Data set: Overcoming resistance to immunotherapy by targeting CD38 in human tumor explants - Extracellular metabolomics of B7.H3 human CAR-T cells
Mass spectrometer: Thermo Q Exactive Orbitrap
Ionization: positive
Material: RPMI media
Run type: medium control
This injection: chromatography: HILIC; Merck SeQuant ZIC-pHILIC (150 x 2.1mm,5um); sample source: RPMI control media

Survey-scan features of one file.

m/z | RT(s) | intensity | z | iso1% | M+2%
274.092 | 733 | 1.4e6 | 1 | 14 | -
201.040 | 733 | 8.5e5 | 1 | 10 | -
657.236 | 733 | 7.4e5 | 1 | 31 | -
292.103 | 733 | 6.6e5 | 1 | 13 | -
133.028 | 733 | 5.7e5 | - | - | -
137.983 | 733 | 4.6e5 | - | - | -
248.022 | 733 | 4.0e5 | - | - | -
244.024 | 733 | 4.0e5 | - | - | -
202.997 | 733 | 4.0e5 | - | - | -
353.998 | 735 | 5.4e5 | 1 | 19 | 17
297.057 | 737 | 1.2e6 | 1 | 17 | 11
256.030 | 737 | 1.1e6 | 1 | 12 | 13
274.041 | 737 | 4.3e5 | 1 | 12 | 13
133.097 | 738 | 2.3e6 | - | - | -
215.016 | 741 | 7.6e5 | 1 | 6 | -
191.139 | 747 | 9.9e5 | 1 | 9 | -
133.092 | 747 | 3.9e5 | - | - | -
128.071 | 748 | 2.4e6 | - | - | -
177.087 | 748 | 4.1e5 | - | - | -
315.152 | 749 | 1.4e6 | 1 | 11 | -
155.079 | 749 | 7.3e5 | - | - | -
163.108 | 749 | 5.4e5 | - | - | -
70.065 | 751 | 2.9e6 | 1 | 5 | -
177.061 | 751 | 1.1e6 | - | - | -
134.094 | 754 | 4.4e5 | - | - | -
240.146 | 756 | 4.0e5 | - | - | -
319.077 | 756 | 4.0e5 | 1 | 16 | -
189.135 | 760 | 1.1e6 | - | - | -
132.077 | 761 | 6.2e5 | - | - | -
128.954 | 764 | 3.5e6 | - | - | -
100.087 | 764 | 1.1e6 | 1 | 5 | -
234.077 | 764 | 9.5e5 | - | - | -
144.928 | 764 | 3.9e5 | - | - | -
164.930 | 764 | 3.7e5 | - | - | -
144.102 | 765 | 5.6e5 | - | - | -
309.129 | 765 | 4.7e5 | - | - | -
142.948 | 765 | 3.6e5 | - | - | -
130.086 | 768 | 2.8e6 | 1 | 7 | -
123.040 | 768 | 2.2e6 | - | - | -
203.150 | 776 | 7.1e5 | 1 | 9 | -
309.079 | 778 | 5.0e5 | - | - | -
319.161 | 786 | 1.5e6 | 1 | 13 | -
132.066 | 786 | 1.1e6 | - | - | -
171.113 | 789 | 2.8e6 | - | - | -
104.071 | 792 | 1.7e6 | - | - | -
290.124 | 793 | 7.2e5 | 1 | 12 | -
145.061 | 796 | 1.9e6 | 1 | 5 | -
152.047 | 796 | 4.2e5 | - | - | -
114.092 | 797 | 1.7e6 | 1 | 10 | -
168.139 | 797 | 3.7e5 | - | - | -
325.161 | 799 | 9.4e5 | - | - | -
487.214 | 799 | 6.8e5 | 1 | 22 | -
144.982 | 800 | 4.8e5 | - | - | -
165.088 | 800 | 4.0e5 | - | - | -
337.172 | 801 | 2.3e6 | - | - | -
88.076 | 801 | 6.0e5 | - | - | -
262.140 | 802 | 3.2e6 | - | - | -
189.135 | 802 | 7.8e5 | - | - | -
246.181 | 803 | 2.6e6 | 1 | 11 | -
110.071 | 803 | 4.6e5 | - | - | -
112.076 | 809 | 9.9e5 | - | - | -
582.274 | 809 | 6.2e5 | - | - | -
194.085 | 809 | 5.2e5 | - | - | -
130.127 | 809 | 3.9e5 | - | - | -
102.091 | 809 | 3.5e5 | - | - | -
118.086 | 810 | 3.6e6 | - | - | -
191.077 | 810 | 3.3e6 | 1 | 6 | -
169.095 | 810 | 2.7e6 | 1 | 7 | -
191.103 | 810 | 1.1e6 | - | - | -
136.100 | 810 | 3.8e5 | - | - | -
359.164 | 811 | 1.1e6 | 1 | 16 | -
293.218 | 811 | 6.5e5 | - | - | -
147.107 | 813 | 2.4e6 | - | - | -
154.124 | 813 | 7.6e5 | - | - | -
147.123 | 813 | 5.7e5 | - | - | -
210.109 | 813 | 5.1e5 | - | - | -
90.095 | 813 | 4.2e5 | - | - | -
147.092 | 813 | 3.5e5 | - | - | -
147.119 | 814 | 2.1e6 | - | - | -
147.118 | 814 | 1.8e6 | - | - | -
315.188 | 814 | 7.0e5 | 1 | 27 | 17
130.092 | 815 | 1.3e6 | - | - | -
147.066 | 815 | 6.5e5 | - | - | -
901.799 | 815 | 4.3e5 | - | - | -
130.047 | 815 | 4.1e5 | - | - | -
101.107 | 816 | 4.7e5 | - | - | -
99.092 | 817 | 5.1e5 | - | - | -
147.108 | 820 | 1.2e6 | - | - | -
233.124 | 822 | 6.0e5 | - | - | -
128.954 | 823 | 8.3e5 | - | - | -
70.065 | 825 | 7.4e5 | - | - | -
253.096 | 829 | 4.3e5 | - | - | -
219.083 | 830 | 1.5e6 | - | - | -
179.091 | 832 | 8.7e5 | - | - | -
175.136 | 834 | 1.0e6 | - | - | -
372.216 | 835 | 8.4e5 | - | - | -
175.180 | 836 | 2.9e6 | - | - | -
387.210 | 836 | 7.7e5 | - | - | -
387.186 | 836 | 4.6e5 | - | - | -
175.089 | 836 | 4.4e5 | - | - | -
73.063 | 837 | 5.0e5 | - | - | -
175.183 | 838 | 3.2e6 | - | - | -
213.075 | 838 | 8.0e5 | - | - | -
116.073 | 838 | 3.8e5 | - | - | -
351.236 | 839 | 5.7e5 | - | - | -
159.096 | 840 | 1.4e6 | - | - | -
178.127 | 840 | 5.9e5 | - | - | -
87.079 | 840 | 5.2e5 | - | - | -
697.454 | 842 | 2.9e6 | 1 | 35 | -
238.115 | 842 | 1.0e6 | - | - | -
359.239 | 842 | 6.6e5 | - | - | -
175.372 | 842 | 5.2e5 | - | - | -
368.196 | 842 | 3.6e5 | - | - | -
175.107 | 843 | 2.6e6 | - | - | -
175.131 | 844 | 2.5e6 | - | - | -
871.565 | 844 | 1.1e6 | 1 | 49 | -
843.047 | 844 | 4.7e5 | - | - | -
893.545 | 845 | 6.7e5 | - | - | -
73.063 | 845 | 5.5e5 | - | - | -
720.436 | 845 | 5.4e5 | - | - | -
114.103 | 846 | 2.3e6 | - | - | -
184.124 | 846 | 9.5e5 | - | - | -
173.104 | 846 | 5.1e5 | - | - | -
235.098 | 846 | 5.1e5 | - | - | -
157.109 | 847 | 3.0e6 | - | - | -
145.108 | 847 | 2.6e6 | - | - | -
131.129 | 847 | 1.2e6 | - | - | -
129.114 | 847 | 6.0e5 | - | - | -
74.024 | 847 | 4.7e5 | - | - | -
175.056 | 848 | 3.0e6 | - | - | -
719.437 | 848 | 1.6e6 | - | - | -
146.093 | 848 | 1.1e6 | - | - | -
292.198 | 848 | 8.2e5 | - | - | -
72.081 | 848 | 4.0e5 | - | - | -
545.326 | 850 | 1.7e6 | 1 | 27 | -
175.147 | 850 | 1.4e6 | - | - | -
120.066 | 850 | 4.3e5 | - | - | -
175.136 | 851 | 8.9e5 | - | - | -
567.306 | 851 | 5.9e5 | - | - | -
180.075 | 852 | 4.5e5 | - | - | -
741.417 | 852 | 3.7e5 | - | - | -
187.225 | 853 | 8.0e5 | - | - | -
219.083 | 854 | 3.3e6 | - | - | -
393.194 | 854 | 1.3e6 | - | - | -
415.177 | 854 | 7.8e5 | - | - | -
212.151 | 854 | 7.4e5 | - | - | -
104.107 | 854 | 6.5e5 | - | - | -
113.071 | 854 | 4.5e5 | - | - | -
128.082 | 854 | 3.8e5 | - | - | -
368.196 | 854 | 3.8e5 | - | - | -
132.066 | 855 | 6.5e5 | - | - | -
114.055 | 857 | 5.3e5 | - | - | -
112.087 | 858 | 3.1e6 | - | - | -
146.081 | 858 | 2.7e6 | 1 | 9 | -
83.060 | 858 | 2.5e6 | 1 | 7 | -
175.059 | 858 | 1.6e6 | - | - | -
149.071 | 858 | 4.4e5 | - | - | -
235.057 | 858 | 3.9e5 | - | - | -
112.087 | 861 | 2.5e6 | 1 | 8 | -
114.055 | 864 | 5.0e5 | - | - | -
253.096 | 864 | 4.5e5 | - | - | -
190.132 | 868 | 3.8e5 | - | - | -
89.071 | 869 | 1.2e6 | - | - | -
144.113 | 869 | 5.8e5 | - | - | -
146.081 | 872 | 2.9e6 | - | - | -
124.087 | 872 | 8.8e5 | - | - | -
152.047 | 873 | 7.6e5 | - | - | -
157.109 | 873 | 5.7e5 | - | - | -
144.982 | 875 | 6.1e5 | - | - | -
114.091 | 876 | 2.0e6 | - | - | -
235.093 | 876 | 8.9e5 | - | - | -
130.086 | 881 | 1.8e6 | - | - | -
309.129 | 882 | 5.5e5 | - | - | -
109.101 | 883 | 5.0e5 | - | - | -
112.087 | 885 | 2.1e6 | - | - | -
250.140 | 886 | 4.7e5 | - | - | -
83.060 | 888 | 2.0e6 | - | - | -
119.090 | 888 | 3.9e5 | - | - | -
155.107 | 896 | 3.9e5 | - | - | -
110.071 | 899 | 4.7e5 | - | - | -
104.071 | 909 | 3.0e6 | - | - | -
130.159 | 909 | 2.6e6 | - | - | -
83.060 | 909 | 2.3e6 | - | - | -
112.087 | 909 | 2.2e6 | - | - | -
74.097 | 909 | 9.3e5 | - | - | -
119.082 | 914 | 1.4e6 | 1 | 5 | -
202.180 | 918 | 6.2e5 | 1 | 14 | -
171.113 | 925 | 3.5e6 | - | - | -
257.933 | 925 | 9.6e5 | - | - | -
120.066 | 925 | 6.2e5 | - | - | -
262.888 | 925 | 3.6e5 | - | - | -
309.129 | 927 | 6.6e5 | 1 | 11 | -
284.197 | 928 | 4.1e5 | - | - | -
190.108 | 929 | 9.7e5 | - | - | -
171.113 | 942 | 3.4e6 | 1 | 10 | -
194.118 | 942 | 5.9e5 | 1 | 21 | -
187.144 | 942 | 3.8e5 | - | - | -
116.082 | 950 | 5.3e5 | - | - | -
228.196 | 952 | 8.9e5 | - | - | -
367.182 | 953 | 1.9e6 | 1 | 15 | -
